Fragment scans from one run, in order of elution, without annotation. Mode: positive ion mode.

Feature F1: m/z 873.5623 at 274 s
223.151 <100> / 249.169 <55> / 183.117 <35> / 155.082 <25> / 713.486 <21> / 123.052 <21> / 145.075 <17> / 159.093 <17> / 224.154 <15> / 359.248 <15> / 627.427 <13> / 147.091 <13> / 577.387 <13> / 695.475 <12> / 205.139 <12> / 161.109 <12> / 293.197 <11> / 645.437 <11> / 413.261 <11> / 119.056 <10> / 291.147 <10> / 595.401 <10> / 121.073 <10> / 299.210 <10> / 337.263 <10> / 215.146 <10> / 169.072 <10> / 163.089 <9>

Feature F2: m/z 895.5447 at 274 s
895.544 <100> / 499.321 <11> / 419.197 <2> / 500.324 <2> / 893.038 <2> / 258.133 <1> / 456.252 <1> / 893.539 <1> / 892.535 <1> / 376.211 <1> / 420.205 <1> / 501.325 <1> / 456.752 <1>

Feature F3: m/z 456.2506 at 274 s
258.133 <100> / 209.093 <89> / 200.086 <82> / 187.078 <79> / 376.211 <52> / 249.127 <39> / 233.112 <34> / 376.712 <27> / 178.072 <22> / 236.118 <19> / 456.250 <17> / 174.068 <17> / 306.164 <17> / 220.103 <17> / 191.079 <14> / 242.119 <13> / 240.120 <11> / 367.202 <10> / 165.063 <9> / 254.101 <9> / 271.107 <8> / 284.150 <8> / 215.101 <8> / 224.107 <7> / 329.155 <7> / 196.082 <7> / 306.667 <7> / 227.113 <6>

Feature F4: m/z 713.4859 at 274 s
223.152 <100> / 249.168 <53> / 159.094 <32> / 183.117 <30> / 123.052 <26> / 147.093 <23> / 155.082 <23> / 711.164 <15> / 187.089 <14> / 107.055 <13> / 213.146 <12> / 145.076 <12> / 359.257 <12> / 139.087 <11> / 175.127 <11> / 121.072 <11> / 131.056 <11> / 177.144 <11> / 250.180 <11> / 293.202 <11> / 161.106 <11> / 185.111 <11> / 231.155 <11> / 105.039 <10> / 224.154 <10> / 95.052 <10> / 171.095 <10> / 267.184 <10>

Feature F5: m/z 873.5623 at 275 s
223.151 <100> / 249.169 <59> / 183.116 <53> / 155.082 <30> / 159.092 <21> / 123.052 <21> / 713.485 <18> / 145.076 <17> / 595.396 <14> / 359.247 <14> / 224.154 <14> / 147.090 <13> / 215.146 <13> / 139.085 <12> / 163.088 <12> / 250.172 <12> / 187.090 <12> / 231.157 <12> / 695.472 <11> / 577.389 <11> / 179.121 <11> / 135.090 <11> / 233.099 <10> / 275.184 <10> / 161.108 <10> / 121.073 <10> / 299.208 <10> / 265.130 <10>

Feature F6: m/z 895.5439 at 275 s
895.545 <100> / 499.320 <15> / 500.324 <4> / 419.199 <2> / 501.327 <1> / 893.532 <1> / 456.248 <1> / 893.029 <1> / 456.757 <1>

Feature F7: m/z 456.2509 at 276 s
209.092 <100> / 187.078 <87> / 200.087 <80> / 258.132 <59> / 376.208 <54> / 174.070 <32> / 249.126 <32> / 220.103 <24> / 178.073 <23> / 456.251 <21> / 165.062 <20> / 376.712 <17> / 224.106 <17> / 240.119 <13> / 191.083 <12> / 233.113 <12> / 242.118 <12> / 236.114 <11> / 202.086 <11> / 306.164 <10> / 254.101 <10> / 290.116 <10> / 377.208 <9> / 337.160 <9> / 271.111 <8> / 211.096 <7> / 218.104 <7> / 199.083 <7>

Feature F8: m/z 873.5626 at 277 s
223.151 <100> / 155.082 <54> / 249.168 <53> / 183.117 <34> / 159.093 <26> / 123.051 <23> / 713.484 <21> / 147.091 <19> / 577.387 <18> / 145.076 <18> / 224.155 <18> / 359.246 <17> / 427.314 <14> / 627.423 <14> / 97.034 <14> / 409.297 <13> / 215.148 <13> / 189.107 <12> / 265.129 <12> / 161.107 <12> / 595.395 <12> / 263.186 <11> / 341.237 <11> / 413.266 <11> / 135.089 <11> / 213.144 <11> / 156.085 <10> / 169.073 <10>

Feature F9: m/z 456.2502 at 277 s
258.132 <100> / 209.094 <100> / 187.078 <95> / 200.087 <94> / 233.112 <56> / 249.127 <53> / 376.211 <44> / 456.247 <34> / 236.118 <29> / 174.072 <23> / 165.063 <23> / 178.071 <22> / 376.715 <21> / 199.080 <21> / 191.079 <20> / 220.103 <15> / 242.118 <14> / 271.106 <13> / 210.093 <12> / 240.118 <12> / 224.109 <11> / 337.158 <10> / 218.107 <10> / 259.136 <10> / 202.086 <10> / 201.085 <8> / 367.206 <8> / 184.073 <8>

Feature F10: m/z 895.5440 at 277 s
895.545 <100> / 499.321 <13> / 419.198 <5> / 893.529 <4> / 500.323 <2> / 420.199 <1> / 101.030 <1> / 456.246 <1> / 239.076 <1> / 258.140 <1> / 497.299 <1> / 456.748 <1> / 376.215 <1> / 875.510 <1> / 651.347 <1> / 892.536 <1>

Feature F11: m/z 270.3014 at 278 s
270.301 <100> / 186.200 <31> / 102.096 <4> / 187.204 <3> / 184.183 <3> / 85.067 <1>

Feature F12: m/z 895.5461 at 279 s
895.544 <100> / 893.531 <29> / 499.320 <10> / 563.279 <8> / 564.285 <8> / 249.171 <6> / 622.023 <6> / 672.446 <5> / 361.180 <5> / 481.299 <5>

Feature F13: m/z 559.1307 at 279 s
559.130 <100> / 517.110 <7> / 157.054 <5> / 357.143 <5>

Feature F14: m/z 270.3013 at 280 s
270.301 <100> / 186.201 <30> / 187.203 <3> / 184.184 <3> / 102.097 <2> / 85.067 <2>

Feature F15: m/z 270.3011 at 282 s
270.301 <100> / 186.201 <33> / 187.203 <4> / 184.185 <3> / 102.097 <3> / 152.919 <2> / 158.903 <1>

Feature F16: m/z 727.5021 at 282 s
724.471 <100> / 223.150 <56> / 725.471 <36> / 513.337 <21> / 183.117 <20> / 224.155 <17> / 263.184 <14> / 159.093 <13> / 205.140 <13> / 215.152 <13> / 514.333 <13> / 125.068 <10> / 107.056 <10> / 131.060 <9> / 121.072 <9> / 139.086 <9> / 165.102 <9> / 141.064 <8> / 155.080 <8> / 267.213 <8> / 191.125 <8> / 147.094 <7> / 161.107 <7> / 133.073 <7> / 259.188 <7> / 169.078 <6> / 151.085 <6> / 265.129 <6>

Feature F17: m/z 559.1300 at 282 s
559.132 <100> / 423.794 <5> / 393.657 <5> / 252.180 <5> / 220.918 <5>

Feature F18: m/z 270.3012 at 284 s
270.301 <100> / 186.200 <31> / 184.182 <6> / 152.918 <4> / 187.204 <3> / 158.164 <3> / 196.926 <2> / 102.096 <2> / 158.904 <2> / 84.926 <2> / 132.900 <2> / 212.218 <2> / 160.898 <1>

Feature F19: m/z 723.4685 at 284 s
723.469 <100> / 513.336 <35> / 514.341 <10> / 721.193 <9> / 224.155 <8> / 721.453 <7> / 644.017 <6> / 223.151 <5> / 263.184 <5> / 205.138 <4> / 293.232 <4> / 515.329 <4> / 281.180 <4> / 558.721 <4>

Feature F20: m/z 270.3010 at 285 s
270.301 <100> / 186.201 <21> / 188.898 <5> / 184.184 <5> / 130.973 <4> / 102.097 <4> / 186.086 <3> / 227.247 <3> / 170.935 <3> / 132.901 <3> / 84.924 <2> / 178.911 <2>

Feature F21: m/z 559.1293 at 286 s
559.129 <100> / 424.341 <10> / 302.204 <6> / 279.089 <5>

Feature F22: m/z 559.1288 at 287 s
559.128 <100> / 540.371 <6> / 294.233 <6> / 206.950 <5> / 415.353 <5>

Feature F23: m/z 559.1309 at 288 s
559.129 <100> / 288.910 <5> / 90.942 <4> / 347.425 <4> / 447.126 <4>

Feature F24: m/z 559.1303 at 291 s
559.129 <100> / 377.033 <5>

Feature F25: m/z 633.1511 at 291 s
633.152 <100> / 631.380 <14> / 315.910 <5> / 158.946 <5>

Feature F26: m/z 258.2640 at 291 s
258.264 <100> / 240.251 <45> / 101.918 <5> / 256.288 <5> / 176.919 <4> / 84.925 <4> / 130.975 <4> / 197.103 <3> / 136.887 <3> / 140.888 <3> / 105.035 <3>

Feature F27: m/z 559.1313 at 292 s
559.133 <100> / 220.919 <9> / 424.326 <7> / 101.087 <6> / 247.078 <6> / 434.025 <5> / 425.216 <5> / 358.167 <5>

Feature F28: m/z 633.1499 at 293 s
633.149 <100> / 469.650 <5>

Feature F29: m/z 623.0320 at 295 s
623.032 <100> / 540.004 <92> / 477.985 <40> / 558.015 <29> / 393.964 <24> / 475.989 <22> / 455.982 <16> / 415.967 <13> / 413.971 <12> / 541.006 <11> / 331.942 <10> / 351.951 <8> / 289.931 <7> / 457.980 <6> / 290.914 <5> / 269.922 <4> / 353.948 <4> / 373.953 <4> / 287.934 <4> / 329.947 <4> / 333.941 <4>

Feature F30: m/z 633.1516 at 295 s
633.152 <100> / 315.179 <13> / 631.388 <8> / 631.156 <6>

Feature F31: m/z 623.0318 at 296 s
623.032 <100> / 540.004 <95> / 477.985 <35> / 558.014 <29> / 393.962 <22> / 475.989 <20> / 455.984 <19> / 413.970 <14> / 415.968 <14> / 331.943 <11> / 541.008 <10> / 351.951 <9> / 289.931 <7> / 457.979 <5> / 478.984 <5> / 395.958 <5> / 329.946 <4> / 291.925 <4> / 290.913 <4>

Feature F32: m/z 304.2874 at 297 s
91.021 <100> / 212.219 <97> / 304.287 <85> / 213.223 <16>

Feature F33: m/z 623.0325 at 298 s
623.032 <100> / 540.004 <90> / 477.985 <35> / 558.016 <30> / 393.963 <21> / 475.991 <19> / 455.981 <16> / 413.970 <14> / 415.965 <13> / 331.943 <12> / 541.008 <10> / 351.951 <7> / 289.930 <6> / 457.978 <5> / 395.958 <4> / 329.948 <4> / 391.966 <4> / 559.021 <4> / 287.933 <4> / 290.914 <4>

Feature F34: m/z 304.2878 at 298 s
212.218 <100> / 91.022 <97> / 304.289 <65> / 213.221 <13> / 92.024 <6>

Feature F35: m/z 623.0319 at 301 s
623.032 <100> / 540.004 <88> / 477.986 <31> / 558.015 <28> / 393.964 <21> / 475.990 <19> / 455.982 <17> / 413.970 <12> / 415.966 <12> / 331.944 <10> / 541.007 <10> / 351.952 <7> / 289.929 <6> / 457.978 <5> / 373.956 <5> / 269.921 <5> / 395.959 <5> / 353.946 <4> / 291.927 <4>

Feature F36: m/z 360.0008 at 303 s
357.252 <100> / 358.256 <40> / 283.264 <6> / 177.064 <5> / 358.192 <4> / 254.931 <4>

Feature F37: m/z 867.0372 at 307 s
223.152 <100> / 699.466 <56> / 155.083 <45> / 249.168 <45> / 101.027 <33> / 631.419 <29> / 183.116 <25> / 681.464 <24> / 224.155 <21> / 613.405 <17> / 359.247 <16> / 161.057 <16> / 181.102 <15> / 459.343 <14> / 595.397 <14> / 700.470 <14> / 443.308 <13> / 865.511 <13> / 627.405 <13> / 123.051 <13> / 257.179 <12> / 139.086 <12> / 399.248 <12> / 645.427 <11> / 111.048 <11> / 682.474 <11> / 297.227 <11> / 337.265 <11>

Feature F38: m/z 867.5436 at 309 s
223.151 <100> / 699.471 <38> / 613.417 <24> / 249.167 <22> / 183.115 <22> / 700.473 <19> / 299.212 <19> / 101.028 <16> / 409.292 <15> / 161.106 <15> / 563.371 <14> / 129.026 <14> / 201.128 <13> / 631.423 <13> / 231.155 <13> / 595.400 <13> / 681.452 <13> / 224.152 <12> / 155.082 <12> / 181.100 <12> / 581.378 <11> / 179.118 <11> / 392.287 <11> / 185.111 <11> / 307.142 <10> / 459.345 <10> / 251.112 <10> / 377.272 <10>

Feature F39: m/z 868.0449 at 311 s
223.150 <100> / 699.470 <46> / 249.170 <32> / 183.118 <30> / 613.409 <30> / 101.029 <26> / 161.058 <24> / 215.146 <24> / 700.478 <23> / 153.032 <20> / 681.459 <17> / 631.419 <17> / 123.051 <16> / 409.298 <15> / 129.026 <15> / 129.064 <15> / 261.178 <15> / 682.452 <15> / 595.405 <14> / 181.100 <14> / 391.276 <14> / 563.370 <14> / 629.406 <14> / 93.038 <13> / 581.383 <13> / 161.108 <13> / 459.341 <13> / 866.023 <13>

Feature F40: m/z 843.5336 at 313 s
223.151 <100> / 249.168 <29> / 183.116 <27> / 699.468 <24> / 681.455 <23> / 663.442 <22> / 613.410 <21> / 155.081 <20> / 101.028 <16> / 341.240 <16> / 631.416 <15> / 123.052 <15> / 337.260 <14> / 563.374 <14> / 595.399 <13> / 359.247 <12> / 250.172 <11> / 224.155 <11> / 700.470 <11> / 305.240 <10> / 581.382 <10> / 233.100 <10> / 275.186 <10> / 527.332 <10> / 201.139 <9> / 145.073 <9> / 293.198 <9> / 682.464 <9>

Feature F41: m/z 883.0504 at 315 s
223.151 <100> / 249.171 <62> / 699.471 <50> / 101.028 <35> / 155.083 <28> / 631.419 <27> / 337.156 <22> / 129.027 <20> / 700.467 <18> / 663.446 <17> / 299.213 <17> / 297.231 <16> / 205.143 <16> / 613.413 <15> / 681.454 <15> / 727.464 <15> / 609.379 <14> / 659.416 <13> / 359.246 <13> / 231.155 <13> / 615.418 <13> / 337.263 <12> / 305.234 <12> / 682.457 <12> / 335.247 <12> / 129.064 <12> / 237.171 <11> / 224.155 <11>

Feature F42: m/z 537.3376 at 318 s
537.338 <100> / 223.047 <11> / 355.064 <6> / 299.046 <4> / 225.025 <4> / 316.892 <3> / 194.912 <3> / 285.000 <3>

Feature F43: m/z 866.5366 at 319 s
223.151 <100> / 699.470 <55> / 249.169 <54> / 155.082 <33> / 681.459 <31> / 700.475 <26> / 101.028 <25> / 183.116 <25> / 224.154 <19> / 299.210 <18> / 123.053 <18> / 613.409 <14> / 631.426 <14> / 337.262 <14> / 627.394 <14> / 391.280 <14> / 359.248 <14> / 595.390 <13> / 305.128 <12> / 563.369 <12> / 159.093 <10> / 161.059 <10> / 323.137 <10> / 163.088 <10> / 305.234 <9> / 682.462 <9> / 645.401 <9> / 213.146 <9>

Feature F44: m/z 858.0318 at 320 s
223.152 <100> / 155.083 <51> / 699.470 <34> / 249.169 <30> / 183.117 <28> / 101.028 <23> / 700.469 <19> / 681.460 <17> / 613.407 <16> / 123.052 <15> / 224.154 <14> / 391.279 <12> / 631.423 <12> / 337.261 <12> / 855.211 <11> / 856.209 <11> / 359.247 <11> / 577.353 <11> / 161.057 <11> / 205.140 <11> / 427.309 <10> / 129.027 <10> / 305.129 <10> / 627.390 <10> / 563.379 <10> / 231.157 <9> / 663.441 <9> / 147.093 <9>

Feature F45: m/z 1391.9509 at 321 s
223.151 <100> / 705.480 <75> / 619.420 <50> / 263.186 <49> / 587.393 <37> / 687.469 <37> / 569.385 <35> / 405.256 <33> / 669.457 <32> / 183.116 <32> / 706.486 <30> / 651.447 <28> / 601.410 <27> / 637.432 <27> / 333.197 <25> / 365.224 <23> / 620.424 <23> / 269.123 <21> / 129.027 <20> / 267.217 <20> / 309.156 <19> / 351.279 <19> / 405.289 <17> / 373.230 <16> / 224.155 <15> / 215.145 <15> / 289.205 <15> / 373.263 <15>

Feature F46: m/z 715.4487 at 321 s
715.449 <100> / 337.160 <37> / 223.151 <23> / 413.216 <17> / 183.116 <14> / 479.264 <14> / 634.397 <8> / 251.113 <8> / 381.188 <8> / 397.144 <8> / 338.163 <8> / 129.027 <7> / 299.175 <7> / 329.152 <6> / 155.083 <6> / 421.220 <6> / 369.189 <6> / 351.176 <6> / 263.187 <6> / 311.144 <5> / 271.110 <5> / 291.159 <5> / 289.117 <5> / 634.903 <5> / 403.207 <4> / 635.406 <4> / 365.192 <4> / 107.054 <4>

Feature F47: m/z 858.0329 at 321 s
223.151 <100> / 155.081 <41> / 249.170 <38> / 699.472 <35> / 183.116 <32> / 101.027 <30> / 681.459 <19> / 123.052 <17> / 700.469 <17> / 299.210 <15> / 359.251 <15> / 631.418 <15> / 856.212 <14> / 613.409 <14> / 161.058 <14> / 563.374 <13> / 297.233 <13> / 231.157 <13> / 413.226 <13> / 855.211 <13> / 315.230 <12> / 627.385 <12> / 577.345 <12> / 95.019 <12> / 224.154 <12> / 195.117 <11> / 581.384 <11> / 682.468 <11>

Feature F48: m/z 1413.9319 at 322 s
1413.933 <100> / 727.465 <3> / 709.449 <2> / 223.153 <2> / 728.459 <2> / 1410.907 <1> / 667.440 <1> / 1409.901 <1> / 1411.919 <1> / 729.478 <1> / 637.425 <1> / 495.332 <1> / 705.481 <1> / 687.464 <1> / 513.339 <1> / 1199.807 <1> / 730.463 <1> / 669.445 <1> / 710.466 <1> / 587.383 <1> / 711.466 <1> / 601.407 <1>

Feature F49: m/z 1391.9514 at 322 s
223.151 <100> / 705.479 <52> / 263.186 <41> / 619.420 <38> / 587.394 <32> / 569.382 <26> / 405.255 <25> / 183.117 <25> / 224.154 <23> / 706.484 <23> / 669.456 <22> / 687.466 <21> / 267.216 <21> / 365.224 <21> / 373.229 <21> / 129.027 <21> / 601.410 <20> / 333.196 <19> / 269.124 <19> / 215.146 <17> / 373.261 <17> / 651.446 <17> / 351.280 <17> / 251.113 <16> / 637.431 <15> / 437.286 <13> / 620.423 <13> / 281.198 <13>

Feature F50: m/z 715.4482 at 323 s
715.445 <100> / 337.157 <47> / 223.150 <27> / 479.266 <20> / 413.211 <18> / 183.116 <17> / 329.157 <16> / 291.157 <13> / 397.146 <12> / 372.209 <12> / 338.168 <11> / 123.052 <11> / 369.185 <10> / 107.055 <9> / 271.106 <9> / 403.212 <9> / 95.051 <9> / 414.218 <8> / 421.219 <8> / 289.118 <8> / 299.173 <8> / 480.265 <8> / 381.185 <7> / 129.063 <7> / 706.444 <7> / 224.152 <7> / 129.027 <7> / 251.113 <7>

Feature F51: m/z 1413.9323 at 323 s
1413.933 <100> / 727.473 <5> / 1411.935 <5> / 151.087 <3> / 705.485 <3> / 667.437 <3> / 193.101 <3> / 1214.854 <2> / 383.253 <2> / 245.139 <2>

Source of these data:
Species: Rivulariaceae (cyanobacteria)
Mass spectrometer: maXis
Preparation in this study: Cyanobacteria extracts and SPE fractions; UltiMate 3000 UPLC, Kinetex 1.7 um C18 column (50x2.1 mm), maXis Impact HD Q-TOF, ESI.
Run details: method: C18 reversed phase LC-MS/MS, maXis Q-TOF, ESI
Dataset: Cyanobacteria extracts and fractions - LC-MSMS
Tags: Rivulariaceae, Cyanobacteria
MassIVE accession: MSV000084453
